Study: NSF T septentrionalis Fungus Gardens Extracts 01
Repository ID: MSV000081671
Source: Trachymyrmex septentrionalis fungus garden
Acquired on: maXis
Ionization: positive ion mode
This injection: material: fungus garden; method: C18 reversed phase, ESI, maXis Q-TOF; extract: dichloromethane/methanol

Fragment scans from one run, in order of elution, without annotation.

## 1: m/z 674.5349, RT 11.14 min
ions <- data.frame(productMz = c(424.3661, 423.3615, 407.3643, 406.3546, 405.3496, 337.2838, 327.2681, 313.2494, 285.2199, 267.1221, 253.1952, 219.1751, 218.1618, 217.1900, 217.1585, 203.1265, 201.1648, 191.1811),
  int = c(15, 56, 9, 34, 100, 7, 12, 8, 13, 7, 6, 7, 10, 9, 39, 7, 9, 12))

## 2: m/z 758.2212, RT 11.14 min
ions <- data.frame(productMz = c(755.5460, 504.1128, 430.0879, 429.0887, 417.0370, 415.0395, 360.0253, 359.0289, 357.0654, 355.0681, 344.9726, 341.0191, 301.0597, 300.0637, 299.0611, 282.0518, 239.0947, 221.0825),
  int = c(16, 20, 22, 34, 30, 60, 29, 77, 19, 34, 17, 41, 29, 36, 100, 19, 45, 23))

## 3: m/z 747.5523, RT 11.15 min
ions <- data.frame(productMz = c(747.5512, 745.5891, 745.5336, 743.5748, 731.5765, 445.3410, 423.3681, 305.0986, 288.1340, 275.1652, 269.2235, 258.1511, 257.1515, 256.1403, 255.1343, 235.1589, 234.1577, 233.1514),
  int = c(100, 8, 7, 2, 3, 3, 3, 4, 6, 5, 2, 4, 29, 6, 33, 3, 5, 9))

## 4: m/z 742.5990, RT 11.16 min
ions <- data.frame(productMz = c(707.5663, 679.5771, 600.4970, 599.5040, 424.3579, 423.3272, 309.2796, 301.2191, 275.2038, 261.1832, 235.1696, 234.1603, 233.1532, 189.1285),
  int = c(4, 6, 6, 4, 5, 23, 9, 7, 6, 5, 4, 11, 100, 4))

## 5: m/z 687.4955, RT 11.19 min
ions <- data.frame(productMz = c(687.4981, 685.5057, 685.4413, 684.5141, 673.4760, 611.7208, 611.4820, 573.4855, 439.3483, 413.3380, 396.2957, 323.1986, 309.1573, 267.1616, 250.1081, 249.1105, 220.2310, 215.1303),
  int = c(100, 21, 16, 25, 16, 15, 15, 17, 19, 14, 27, 16, 18, 20, 17, 83, 15, 23))

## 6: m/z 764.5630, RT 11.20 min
ions <- data.frame(productMz = c(762.6355, 762.5739, 761.6412, 761.5949, 761.5212, 706.5036, 705.4959, 580.3628, 579.3551, 453.2148, 423.3654, 345.9805, 327.0860, 301.0617, 300.0739, 299.0667, 284.0476, 279.0770),
  int = c(12, 9, 16, 21, 12, 53, 100, 20, 64, 26, 10, 10, 11, 9, 10, 9, 9, 15))

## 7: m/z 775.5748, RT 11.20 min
ions <- data.frame(productMz = c(775.5842, 773.5659, 760.5988, 757.5731, 615.4768, 605.4833, 525.3863, 512.2772, 463.3627, 449.2679, 437.3377, 367.2102, 359.0296, 349.1924, 309.2705, 281.0493, 259.1952, 223.0694),
  int = c(100, 58, 26, 51, 18, 18, 20, 19, 20, 24, 22, 19, 24, 23, 19, 32, 18, 18))

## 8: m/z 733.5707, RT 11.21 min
ions <- data.frame(productMz = c(733.5737, 731.5562, 730.5500, 730.5050, 729.5012, 696.5447, 477.3206, 462.3613, 461.3359, 438.3444, 437.3385, 425.3644, 424.3627, 423.3629, 295.1467, 260.2502, 234.1127, 179.1066),
  int = c(50, 100, 11, 8, 6, 5, 6, 5, 10, 14, 12, 7, 12, 38, 5, 5, 5, 5))

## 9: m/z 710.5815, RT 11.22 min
ions <- data.frame(productMz = c(707.5091, 692.5708, 692.4998, 691.5616, 691.4969, 636.5005, 581.3660, 580.3609, 565.3337, 454.3367, 454.2238, 439.3542, 438.3378, 437.3422, 423.3625, 422.3510, 421.3443, 405.3510),
  int = c(32, 41, 11, 59, 9, 12, 30, 16, 11, 11, 20, 29, 17, 27, 14, 30, 100, 10))

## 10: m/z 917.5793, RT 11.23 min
ions <- data.frame(productMz = c(858.5598, 774.5590, 679.0624, 665.4765, 640.2971, 639.2826, 607.2352, 580.2987, 579.2585, 578.0659, 479.2248, 458.2309, 415.2897, 365.2335, 265.1393, 225.1661, 217.1044, 201.1302),
  int = c(37, 29, 45, 40, 87, 100, 54, 44, 49, 28, 28, 42, 23, 28, 24, 33, 34, 33))

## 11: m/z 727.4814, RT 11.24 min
ions <- data.frame(productMz = c(727.4825, 725.5559, 725.4719, 708.5083, 707.5088, 706.5084, 582.3606, 581.3698, 580.3613, 454.2209, 453.2312, 453.2050, 439.3618, 422.3401, 421.3528, 378.3296, 327.0787, 319.2217),
  int = c(100, 1, 2, 2, 5, 4, 1, 3, 4, 2, 1, 1, 1, 1, 1, 1, 1, 1))

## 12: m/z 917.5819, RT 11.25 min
ions <- data.frame(productMz = c(917.5715, 915.5624, 887.6635, 885.5895, 858.5717, 857.5620, 832.4732, 816.6498, 640.2996, 639.2826, 607.2599, 580.2649, 579.2741, 521.2548, 480.1890, 387.3230, 299.0584, 195.0594),
  int = c(100, 23, 10, 23, 18, 15, 12, 12, 19, 62, 18, 10, 49, 20, 10, 13, 15, 14))

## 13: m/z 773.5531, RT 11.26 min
ions <- data.frame(productMz = c(771.5645, 755.7252, 633.4937, 479.3590, 466.3332, 465.3363, 445.3351, 430.0792, 373.0822, 366.2278, 365.1956, 355.0772, 335.2135, 319.3139, 302.1939, 297.2952, 297.0850, 243.1759),
  int = c(77, 69, 61, 67, 59, 60, 69, 70, 66, 61, 80, 100, 66, 85, 74, 61, 64, 73))

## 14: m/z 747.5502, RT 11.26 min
ions <- data.frame(productMz = c(747.5550, 745.5858, 745.5336, 706.5036, 547.3694, 463.3634, 453.2259, 423.3606, 411.3402, 341.1742, 325.2170, 309.2050, 264.2076, 259.1662, 238.1885, 201.1681, 191.1789, 184.0720),
  int = c(100, 80, 53, 32, 31, 18, 18, 37, 21, 20, 18, 26, 22, 40, 24, 18, 22, 18))

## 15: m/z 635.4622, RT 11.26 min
ions <- data.frame(productMz = c(635.4641, 633.6160, 633.4861, 632.4183, 620.4689, 612.1653, 591.4218, 479.1622, 461.3705, 415.4165, 394.4111, 380.3521, 205.2187, 198.0851, 197.1295, 197.0779, 195.0980, 181.0819),
  int = c(43, 6, 6, 6, 6, 8, 7, 8, 6, 6, 7, 6, 6, 10, 11, 100, 8, 8))

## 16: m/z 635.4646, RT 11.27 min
ions <- data.frame(productMz = c(635.4623, 633.5722, 633.5279, 633.4797, 633.4056, 632.6122, 619.5056, 505.3536, 468.3479, 405.2418, 361.2335, 350.1250, 243.1501, 227.1256, 202.9944, 197.0799, 195.0979, 189.1599),
  int = c(96, 8, 17, 23, 16, 14, 5, 8, 8, 7, 5, 5, 8, 15, 6, 100, 14, 6))

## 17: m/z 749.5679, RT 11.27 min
ions <- data.frame(productMz = c(749.5648, 747.5529, 733.5847, 706.5279, 633.4815, 632.4678, 547.3668, 423.3578, 405.3655, 380.3060, 293.2249, 271.2072, 259.1709, 258.1580, 257.1478, 253.1943, 243.1359, 175.1465),
  int = c(100, 22, 6, 8, 5, 8, 10, 8, 6, 6, 5, 7, 42, 14, 6, 6, 8, 9))

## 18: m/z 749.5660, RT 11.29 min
ions <- data.frame(productMz = c(749.5646, 747.5635, 731.5427, 729.5268, 705.4978, 514.3962, 309.2046, 305.0953, 273.1780, 261.1846, 260.1678, 259.1670, 258.1584, 257.1519, 245.1512, 244.1395, 243.1345, 221.1923),
  int = c(100, 20, 9, 7, 10, 7, 13, 7, 7, 8, 17, 49, 12, 16, 19, 10, 9, 10))

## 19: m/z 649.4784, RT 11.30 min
ions <- data.frame(productMz = c(649.4794, 647.4560, 646.6161, 631.5836, 619.4695, 607.3550, 463.3676, 419.2777, 409.2801, 342.1810, 337.0682, 283.2534, 213.1022, 212.0952, 211.0936, 203.1768, 196.0682, 190.1608),
  int = c(100, 6, 5, 5, 5, 5, 6, 5, 5, 5, 4, 5, 6, 21, 44, 4, 5, 6))

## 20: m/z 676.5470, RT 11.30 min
ions <- data.frame(productMz = c(647.4509, 641.4447, 607.3939, 590.2879, 579.4764, 574.5148, 551.3265, 495.2584, 423.3587, 406.3500, 405.3472, 294.1359, 269.1016, 233.0933, 227.1794, 219.1776, 217.1579, 189.1674),
  int = c(15, 18, 27, 15, 16, 14, 34, 30, 100, 37, 43, 15, 19, 16, 17, 33, 28, 21))

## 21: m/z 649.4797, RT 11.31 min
ions <- data.frame(productMz = c(649.4743, 647.5037, 633.4410, 613.5188, 601.0652, 590.4565, 548.9752, 508.4117, 461.3725, 393.3428, 377.2837, 351.3066, 315.2838, 279.1862, 257.2277, 215.1743, 212.0975, 211.0926),
  int = c(100, 8, 11, 6, 7, 7, 9, 7, 9, 13, 8, 17, 7, 8, 10, 9, 8, 35))

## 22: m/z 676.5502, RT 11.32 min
ions <- data.frame(productMz = c(673.4717, 663.4507, 643.4772, 642.4493, 641.4465, 607.3862, 577.4546, 551.3246, 496.2772, 495.2623, 425.3664, 424.3706, 423.4117, 423.3640, 405.3546, 327.2625, 295.2392, 217.2045),
  int = c(10, 22, 19, 11, 27, 41, 9, 75, 11, 100, 8, 26, 10, 36, 15, 11, 10, 8))

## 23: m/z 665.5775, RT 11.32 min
ions <- data.frame(productMz = c(663.4946, 608.3975, 607.3889, 552.3267, 551.3265, 497.2726, 496.2682, 495.2640, 440.2083, 439.2020, 424.3593, 423.3562, 387.3169, 383.1860, 383.1400, 352.2943, 351.2984, 327.1661),
  int = c(17, 5, 13, 26, 53, 8, 37, 100, 8, 24, 8, 10, 5, 4, 8, 7, 8, 9))

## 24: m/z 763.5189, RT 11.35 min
ions <- data.frame(productMz = c(761.6301, 761.5912, 760.5923, 707.5228, 706.5070, 705.5020, 679.4678, 665.3192, 664.3112, 607.3870, 580.3613, 579.3661, 479.3346, 453.2244, 353.1762, 327.0720, 311.2172, 305.0894),
  int = c(9, 18, 9, 16, 26, 100, 11, 15, 32, 11, 22, 59, 11, 29, 10, 21, 12, 9))

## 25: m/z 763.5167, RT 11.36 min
ions <- data.frame(productMz = c(761.6630, 761.5783, 706.5081, 705.5021, 666.3192, 665.3137, 664.3158, 609.2494, 608.3853, 605.3549, 599.4991, 580.3654, 579.3640, 551.3336, 454.3622, 454.2201, 453.2160, 299.0844),
  int = c(10, 14, 21, 100, 11, 10, 44, 10, 10, 9, 16, 38, 26, 24, 11, 16, 22, 10))

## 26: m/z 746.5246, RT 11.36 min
ions <- data.frame(productMz = c(743.6464, 732.5687, 686.4410, 685.4355, 664.4514, 608.3835, 607.3890, 601.5081, 552.3342, 551.3262, 500.3810, 496.2654, 383.3322, 257.1439, 225.1508, 225.1147, 223.1307, 187.1440),
  int = c(37, 44, 66, 61, 61, 44, 75, 55, 45, 100, 42, 60, 44, 36, 42, 37, 37, 42))

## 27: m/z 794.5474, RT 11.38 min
ions <- data.frame(productMz = c(792.5456, 791.6121, 764.4096, 756.3652, 705.4935, 664.4738, 663.4509, 609.3895, 608.3906, 607.3931, 580.3600, 553.3309, 551.3287, 496.2606, 423.3380, 345.0081, 283.2612, 263.1617),
  int = c(15, 36, 16, 25, 19, 16, 56, 23, 64, 100, 17, 32, 71, 16, 14, 17, 22, 17))

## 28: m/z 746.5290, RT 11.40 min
ions <- data.frame(productMz = c(746.5327, 685.4324, 635.5059, 607.3895, 579.3605, 563.3677, 561.4245, 551.3110, 539.3820, 423.3603, 377.1821, 371.1595, 261.2225, 259.2020, 245.1549, 244.1408, 229.0713, 218.1657),
  int = c(79, 56, 56, 100, 70, 92, 63, 82, 57, 57, 52, 58, 64, 68, 65, 72, 53, 70))

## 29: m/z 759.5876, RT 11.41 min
ions <- data.frame(productMz = c(759.5836, 757.5885, 757.5490, 706.5052, 705.4958, 663.4575, 607.3895, 579.3853, 556.3973, 341.2233, 337.2308, 335.2153, 291.2121, 279.1176, 239.0694, 231.2084, 199.1501, 184.0727),
  int = c(100, 14, 18, 13, 43, 12, 21, 13, 14, 13, 18, 14, 13, 15, 14, 17, 12, 13))

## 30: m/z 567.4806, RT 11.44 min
ions <- data.frame(productMz = c(567.4780, 565.4954, 527.4567, 523.4869, 423.3617, 361.2696, 283.2563, 233.1892, 199.0576, 189.1675, 187.1487),
  int = c(100, 9, 5, 14, 32, 12, 12, 26, 6, 25, 23))

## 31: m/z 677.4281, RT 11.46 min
ions <- data.frame(productMz = c(663.4483, 645.4860, 642.4488, 641.4492, 620.4617, 619.4747, 608.3939, 607.3879, 552.3322, 551.3277, 496.2610, 495.2631, 475.4259, 347.2957, 291.1948, 271.1538, 233.0748, 216.1388),
  int = c(33, 17, 13, 31, 8, 13, 39, 69, 11, 100, 16, 70, 9, 8, 9, 8, 14, 7))

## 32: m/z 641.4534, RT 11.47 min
ions <- data.frame(productMz = c(639.3398, 638.6442, 637.4899, 622.4395, 609.4487, 493.9233, 471.4324, 435.4104, 425.2214, 403.3055, 378.1968, 351.2209, 350.6916, 300.0699, 261.1519, 233.0737, 229.1881, 205.1967),
  int = c(11, 8, 9, 12, 15, 8, 16, 12, 11, 14, 11, 11, 5, 11, 21, 100, 24, 16))

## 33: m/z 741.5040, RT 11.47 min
ions <- data.frame(productMz = c(741.5100, 739.5742, 739.4892, 737.5810, 720.5208, 656.4981, 618.4326, 527.6256, 475.2552, 424.3710, 423.3649, 407.3622, 335.1651, 277.2091, 261.2112, 233.0932, 231.2068, 212.1412),
  int = c(100, 9, 9, 10, 8, 8, 9, 7, 9, 13, 7, 7, 7, 7, 7, 10, 7, 11))

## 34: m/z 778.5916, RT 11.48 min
ions <- data.frame(productMz = c(776.6287, 775.5694, 763.4604, 759.5818, 750.5193, 733.6078, 717.9316, 706.4937, 607.3973, 366.1873, 357.0658, 355.0732, 351.2495, 335.2138, 333.1965, 331.1310, 321.2460, 184.0757),
  int = c(27, 41, 13, 26, 14, 13, 13, 16, 16, 15, 16, 12, 12, 19, 19, 12, 17, 100))

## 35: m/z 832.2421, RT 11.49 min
ions <- data.frame(productMz = c(706.4830, 705.5033, 705.4664, 496.2303, 429.0897, 421.0639, 416.0350, 415.0308, 388.2034, 358.0667, 355.0677, 341.0215, 301.0592, 299.0619, 281.0534, 239.0930, 221.0842, 209.1116),
  int = c(26, 43, 21, 19, 24, 19, 24, 40, 18, 21, 100, 20, 23, 49, 21, 56, 24, 24))

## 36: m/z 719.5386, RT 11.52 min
ions <- data.frame(productMz = c(719.5396, 706.5009, 705.4974, 580.3600, 579.3577, 454.2160, 453.2172, 327.0793),
  int = c(4, 40, 100, 18, 66, 5, 22, 8))

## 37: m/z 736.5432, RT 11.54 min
ions <- data.frame(productMz = c(734.5680, 733.5679, 722.5495, 720.5274, 719.5082, 717.4958, 599.5062, 543.3525, 480.3415, 478.3533, 453.2309, 437.3308, 423.3588, 421.3508, 313.2731, 311.3001, 301.2160, 293.2173),
  int = c(100, 72, 20, 18, 49, 26, 26, 17, 21, 24, 18, 37, 18, 44, 18, 20, 19, 17))

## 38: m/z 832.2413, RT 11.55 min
ions <- data.frame(productMz = c(579.3687, 430.0941, 429.0922, 415.0337, 373.0765, 359.0257, 356.0683, 355.0703, 341.0183, 301.0563, 300.0652, 299.0619, 285.0109, 281.0490, 241.0952, 239.0959, 225.0425, 221.0830),
  int = c(12, 12, 29, 29, 21, 21, 28, 100, 28, 13, 30, 83, 18, 14, 14, 42, 23, 19))

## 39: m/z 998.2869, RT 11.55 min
ions <- data.frame(productMz = c(445.1089, 430.0927, 429.0909, 371.0992, 361.0264, 360.0241, 359.0265, 357.0724, 356.0674, 355.0673, 341.0121, 301.0576, 299.0606, 285.0092, 281.0516, 239.0944, 227.0222, 223.0604),
  int = c(10, 16, 50, 30, 12, 10, 23, 18, 31, 100, 8, 8, 8, 7, 13, 7, 10, 14))

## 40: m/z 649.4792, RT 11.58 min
ions <- data.frame(productMz = c(649.4784, 647.4911, 409.2610, 408.3814, 323.1915, 283.2373, 217.1984, 212.0940, 211.0949, 209.1127),
  int = c(100, 8, 3, 5, 4, 3, 3, 4, 70, 4))

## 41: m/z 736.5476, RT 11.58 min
ions <- data.frame(productMz = c(734.5696, 733.5699, 720.5079, 719.5130, 718.5577, 717.5753, 595.3724, 594.3813, 593.3768, 579.3561, 478.3439, 453.2173, 437.3599, 424.3643, 423.3567, 381.3503, 293.2141, 271.1328),
  int = c(28, 36, 28, 100, 14, 27, 24, 13, 16, 33, 12, 14, 13, 20, 30, 13, 15, 15))

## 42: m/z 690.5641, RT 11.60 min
ions <- data.frame(productMz = c(687.5732, 650.4725, 649.4756, 593.2963, 425.3665, 424.3616, 423.3646, 408.3737, 405.3492, 327.2708, 275.0901, 254.1436, 243.2046, 219.1731, 218.2069, 217.1572, 203.1914, 191.1818),
  int = c(19, 23, 46, 14, 15, 23, 100, 14, 54, 22, 15, 16, 15, 21, 16, 23, 16, 17))

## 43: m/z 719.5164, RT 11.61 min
ions <- data.frame(productMz = c(706.5006, 705.4990, 593.3716, 580.3629, 579.3566, 453.2184, 327.0762),
  int = c(33, 100, 5, 17, 54, 30, 7))

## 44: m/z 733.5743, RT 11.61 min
ions <- data.frame(productMz = c(733.5720, 731.5573, 731.4984, 730.4877, 729.4886, 720.5166, 719.5154, 718.5107, 717.5389, 715.5648, 663.4789, 657.4905, 593.3792, 475.3293, 463.3503, 423.3636, 413.3425, 406.3482),
  int = c(70, 100, 13, 27, 34, 40, 49, 14, 17, 20, 20, 11, 42, 16, 21, 20, 12, 12))

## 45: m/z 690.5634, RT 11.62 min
ions <- data.frame(productMz = c(687.5814, 657.4944, 649.4696, 591.4752, 577.4538, 424.3607, 423.3625, 407.3698, 406.3601, 405.3513, 377.3130, 328.2666, 297.2519, 253.1389, 229.1960, 217.1917, 217.1572, 199.1517),
  int = c(21, 17, 33, 17, 17, 36, 100, 18, 25, 36, 13, 14, 13, 24, 13, 47, 14, 14))

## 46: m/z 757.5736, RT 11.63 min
ions <- data.frame(productMz = c(757.5743, 755.5522, 754.5786, 531.4036, 433.3086, 423.3565, 381.3194, 347.1887, 336.2185, 333.2061, 329.1994, 267.1541, 245.1564, 242.1588, 233.0746, 219.1712, 203.0355, 195.0016),
  int = c(100, 29, 7, 5, 6, 9, 6, 7, 5, 18, 6, 6, 5, 7, 6, 5, 6, 8))

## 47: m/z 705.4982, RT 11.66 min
ions <- data.frame(productMz = c(705.4944, 703.5227, 581.3652, 580.3607, 579.3584, 454.2203, 453.2167, 328.0764, 327.0732, 285.0126, 207.1034, 203.1395),
  int = c(93, 7, 10, 39, 100, 27, 58, 6, 23, 8, 5, 4))

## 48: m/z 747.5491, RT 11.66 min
ions <- data.frame(productMz = c(747.5490, 745.6495, 745.5363, 744.5509, 743.4937, 578.5350, 546.4835, 540.4383, 489.2928, 477.3659, 437.0617, 323.2203, 307.1955, 279.0800, 263.2072, 259.1646, 215.1803, 212.1739),
  int = c(47, 7, 100, 5, 6, 5, 6, 6, 21, 7, 6, 10, 7, 8, 6, 6, 6, 6))

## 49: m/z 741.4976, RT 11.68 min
ions <- data.frame(productMz = c(741.4951, 739.5662, 739.4620, 721.5187, 720.5182, 706.5012, 701.5315, 615.4940, 594.3816, 593.3685, 489.3026, 394.3515, 319.2238, 273.2192, 255.2142, 217.1941, 215.1811, 191.1756),
  int = c(100, 4, 5, 3, 7, 3, 2, 2, 3, 3, 7, 3, 2, 2, 2, 4, 3, 3))

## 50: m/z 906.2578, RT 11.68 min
ions <- data.frame(productMz = c(431.0840, 430.0851, 429.0878, 417.0328, 415.0288, 360.0221, 359.0266, 357.0636, 356.0683, 355.0687, 341.0169, 300.0649, 299.0648, 291.1267, 240.0942, 239.0944, 225.0431, 221.0891),
  int = c(22, 32, 71, 16, 16, 24, 50, 31, 19, 80, 34, 17, 69, 16, 23, 100, 28, 50))

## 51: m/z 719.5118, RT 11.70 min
ions <- data.frame(productMz = c(719.5162, 706.5034, 705.4982, 593.3711, 580.3589, 579.3572, 453.2173, 327.0764, 191.1762),
  int = c(12, 29, 100, 10, 21, 56, 24, 4, 5))

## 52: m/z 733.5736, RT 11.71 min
ions <- data.frame(productMz = c(733.5764, 731.5532, 730.5040, 729.5414, 729.4799, 720.5233, 719.5101, 716.5619, 715.5626, 660.5121, 659.5003, 594.3785, 593.3742, 579.3556, 362.2552, 327.0732, 293.2075, 219.1753),
  int = c(99, 86, 13, 9, 12, 24, 100, 11, 26, 10, 19, 12, 28, 15, 10, 14, 14, 9))

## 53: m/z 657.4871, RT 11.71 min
ions <- data.frame(productMz = c(657.4808, 617.4810, 491.4488, 419.2586, 379.2336, 365.3154, 320.1899, 311.2993, 267.1830, 262.2557, 253.1331, 250.1163, 249.1095, 245.1261, 231.2183, 227.1314, 213.1617, 205.1905),
  int = c(100, 10, 10, 12, 12, 14, 11, 11, 9, 12, 21, 23, 94, 15, 11, 26, 14, 11))

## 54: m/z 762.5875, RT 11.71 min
ions <- data.frame(productMz = c(762.5862, 760.5869, 759.5760, 706.5002, 705.4911, 650.4519, 621.5110, 606.4706, 580.3621, 579.3572, 498.3922, 494.3531, 454.2171, 453.2162, 433.3049, 407.3629, 379.2894, 290.2145),
  int = c(100, 35, 47, 61, 71, 22, 20, 18, 54, 91, 18, 14, 15, 14, 24, 15, 15, 18))

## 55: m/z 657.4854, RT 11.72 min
ions <- data.frame(productMz = c(657.4843, 655.7106, 655.4912, 654.5851, 594.4964, 552.9266, 544.1324, 519.4364, 418.2624, 390.2589, 304.3086, 260.2454, 250.1135, 249.1580, 249.1091, 221.1159, 204.1482, 175.1521),
  int = c(100, 6, 6, 7, 4, 4, 6, 4, 4, 4, 4, 4, 11, 5, 57, 7, 4, 6))

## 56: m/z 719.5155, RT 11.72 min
ions <- data.frame(productMz = c(719.5222, 717.5413, 706.5076, 705.4996, 658.4924, 593.3723, 580.3645, 579.3577, 467.2339, 454.2241, 453.2186, 405.3692, 327.0793, 311.1866, 239.2363),
  int = c(26, 8, 28, 94, 6, 18, 24, 100, 7, 4, 38, 4, 16, 4, 5))

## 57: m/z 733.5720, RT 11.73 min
ions <- data.frame(productMz = c(733.5745, 731.5604, 730.5455, 730.4902, 729.4907, 720.5202, 719.5156, 716.5630, 715.5594, 659.4882, 593.3781, 579.3503, 475.3157, 463.3548, 445.3448, 423.3592, 293.2093, 173.1398),
  int = c(88, 43, 9, 15, 17, 38, 100, 12, 13, 18, 23, 15, 10, 13, 7, 9, 19, 9))

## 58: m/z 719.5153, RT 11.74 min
ions <- data.frame(productMz = c(719.5168, 717.5580, 717.5147, 706.5010, 705.4990, 593.3659, 580.3569, 579.3587, 454.2226, 453.2164, 423.3618, 377.1880, 327.0784),
  int = c(19, 6, 5, 25, 100, 14, 17, 75, 11, 33, 9, 4, 14))

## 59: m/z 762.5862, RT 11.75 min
ions <- data.frame(productMz = c(762.5902, 760.5859, 759.5670, 732.5324, 731.5550, 706.5056, 705.5026, 652.4630, 650.4563, 580.3600, 579.3554, 577.3970, 453.2150, 433.3042, 424.3698, 359.0424, 355.2173, 328.2271),
  int = c(100, 24, 28, 8, 13, 39, 71, 12, 26, 27, 48, 10, 13, 19, 8, 8, 8, 8))

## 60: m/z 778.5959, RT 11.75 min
ions <- data.frame(productMz = c(776.6438, 775.6404, 775.5848, 775.4741, 737.5013, 721.4941, 719.5068, 616.4840, 467.2326, 423.3562, 408.3863, 355.0691, 300.0636, 299.0675, 285.0101, 253.0804, 247.1390, 184.0813),
  int = c(100, 50, 30, 16, 15, 15, 44, 14, 18, 20, 19, 24, 14, 18, 15, 17, 14, 30))

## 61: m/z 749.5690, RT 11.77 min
ions <- data.frame(productMz = c(749.5648, 747.6270, 747.5544, 746.5672, 715.5701, 705.5034, 701.5575, 626.4826, 550.4621, 473.1198, 408.3113, 407.3626, 323.2108, 294.2103, 293.2166, 287.1588, 284.0955, 259.1342),
  int = c(72, 25, 100, 33, 18, 16, 15, 17, 16, 15, 15, 30, 15, 18, 20, 20, 15, 17))

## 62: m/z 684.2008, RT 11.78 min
ions <- data.frame(productMz = c(431.0842, 429.0823, 415.0365, 361.0274, 360.0262, 359.0284, 356.0729, 355.0684, 343.0068, 342.0161, 341.0171, 299.0643, 281.0473, 241.0873, 239.0941, 225.0446, 221.0831, 207.0310),
  int = c(21, 25, 12, 17, 35, 100, 14, 38, 18, 18, 46, 14, 12, 13, 52, 23, 14, 12))

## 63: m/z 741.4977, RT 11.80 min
ions <- data.frame(productMz = c(741.4973, 739.5687, 738.5651, 737.5939, 722.5179, 721.5180, 720.5155, 676.5760, 599.5278, 594.3754, 593.3821, 438.4016, 419.3191, 327.2642, 315.1953, 309.1595, 195.0010, 188.1180),
  int = c(100, 3, 2, 2, 2, 5, 2, 2, 2, 4, 2, 1, 1, 1, 2, 1, 1, 1))

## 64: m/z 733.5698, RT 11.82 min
ions <- data.frame(productMz = c(733.5644, 731.5561, 730.4924, 720.5187, 719.5145, 717.5725, 715.5595, 676.5825, 594.3734, 593.3814, 580.3655, 579.3677, 467.2306, 463.3510, 453.2178, 446.3434, 435.3136, 293.2154),
  int = c(30, 16, 7, 30, 100, 7, 11, 6, 12, 34, 5, 16, 5, 5, 16, 4, 5, 8))

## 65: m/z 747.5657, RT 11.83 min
ions <- data.frame(productMz = c(747.5697, 745.6630, 745.5592, 744.5128, 743.4913, 731.5483, 728.5463, 715.5060, 706.4989, 705.5049, 704.4606, 689.5530, 677.5651, 491.3156, 440.3540, 405.3458, 311.2241, 288.1313),
  int = c(67, 13, 100, 43, 16, 25, 12, 21, 12, 12, 12, 11, 13, 10, 10, 11, 13, 10))

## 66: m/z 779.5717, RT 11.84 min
ions <- data.frame(productMz = c(777.5957, 775.6343, 775.5815, 761.6013, 741.4953, 720.5756, 720.5223, 719.5145, 677.4999, 675.5242, 593.3639, 579.3659, 423.3534, 371.1042, 361.0226, 359.0268, 355.0709, 300.0765),
  int = c(44, 24, 25, 24, 36, 40, 100, 52, 24, 22, 47, 31, 37, 30, 26, 27, 79, 23))

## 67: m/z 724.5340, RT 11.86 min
ions <- data.frame(productMz = c(722.6608, 722.5801, 721.5276, 707.5019, 706.4993, 705.4984, 665.5065, 581.3671, 580.3593, 579.3572, 468.2274, 455.2150, 454.2234, 453.2167, 405.3454, 303.1751, 217.1600, 203.1363),
  int = c(8, 12, 19, 22, 42, 98, 10, 19, 34, 100, 8, 8, 13, 43, 7, 9, 12, 8))

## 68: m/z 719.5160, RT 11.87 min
ions <- data.frame(productMz = c(719.5251, 717.5555, 706.5013, 705.5040, 651.5033, 594.3746, 593.3758, 580.3667, 579.3612, 468.2497, 467.3377, 467.2260, 454.2185, 453.2178, 423.3560, 410.3864, 327.0799, 311.1472),
  int = c(100, 26, 22, 61, 6, 15, 46, 14, 85, 5, 6, 11, 14, 38, 12, 5, 10, 8))

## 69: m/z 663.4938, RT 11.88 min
ions <- data.frame(productMz = c(663.4966, 661.6163, 661.4831, 659.5577, 627.4450, 607.3846, 552.3448, 399.2417, 387.2316, 376.3158, 333.2888, 328.1733, 272.1263, 256.1227, 227.1373, 226.1168, 225.1098, 222.1230),
  int = c(100, 9, 23, 15, 10, 10, 9, 10, 9, 9, 12, 9, 10, 12, 14, 18, 84, 11))

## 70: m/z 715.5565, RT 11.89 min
ions <- data.frame(productMz = c(715.5599, 713.5492, 701.4570, 599.5168, 593.3730, 453.2102, 451.1005, 441.3312, 437.2550, 430.3691, 409.3847, 377.3334, 327.0736, 293.2090, 262.2549, 259.1351, 251.1538, 189.1868),
  int = c(100, 28, 18, 19, 62, 19, 18, 35, 22, 18, 26, 18, 36, 45, 17, 18, 20, 18))

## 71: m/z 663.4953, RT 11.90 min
ions <- data.frame(productMz = c(663.4948, 661.4766, 660.4911, 655.4268, 630.9974, 462.3739, 351.3051, 324.2864, 272.2408, 253.1016, 228.1250, 227.1289, 226.1137, 225.1102),
  int = c(100, 9, 5, 4, 4, 4, 7, 4, 4, 4, 4, 4, 7, 91))

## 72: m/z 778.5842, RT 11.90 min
ions <- data.frame(productMz = c(776.5772, 775.6368, 775.5812, 759.6504, 759.5801, 757.5760, 741.4817, 720.6155, 720.5223, 719.5114, 593.3773, 579.3622, 563.3782, 467.3134, 453.2110, 337.2286, 299.0568, 184.0730),
  int = c(45, 29, 87, 25, 29, 39, 25, 52, 59, 100, 54, 33, 23, 23, 55, 32, 28, 49))

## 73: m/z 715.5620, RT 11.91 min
ions <- data.frame(productMz = c(715.5617, 713.5352, 593.3806, 579.3636, 467.2408, 463.3629, 453.2192, 446.2676, 445.3401, 423.3551, 407.3544, 397.3723, 378.3369, 371.2478, 294.2108, 293.2072, 268.9953, 219.1021),
  int = c(100, 3, 6, 2, 2, 2, 7, 2, 4, 2, 2, 2, 2, 3, 10, 21, 2, 3))

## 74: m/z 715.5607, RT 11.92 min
ions <- data.frame(productMz = c(715.5627, 713.5525, 593.3824, 453.2237, 445.3479, 424.3723, 423.3644, 409.1317, 407.3639, 405.3492, 327.0755, 294.2195, 293.2081, 289.2481),
  int = c(100, 2, 3, 3, 2, 1, 2, 1, 2, 2, 4, 3, 32, 2))
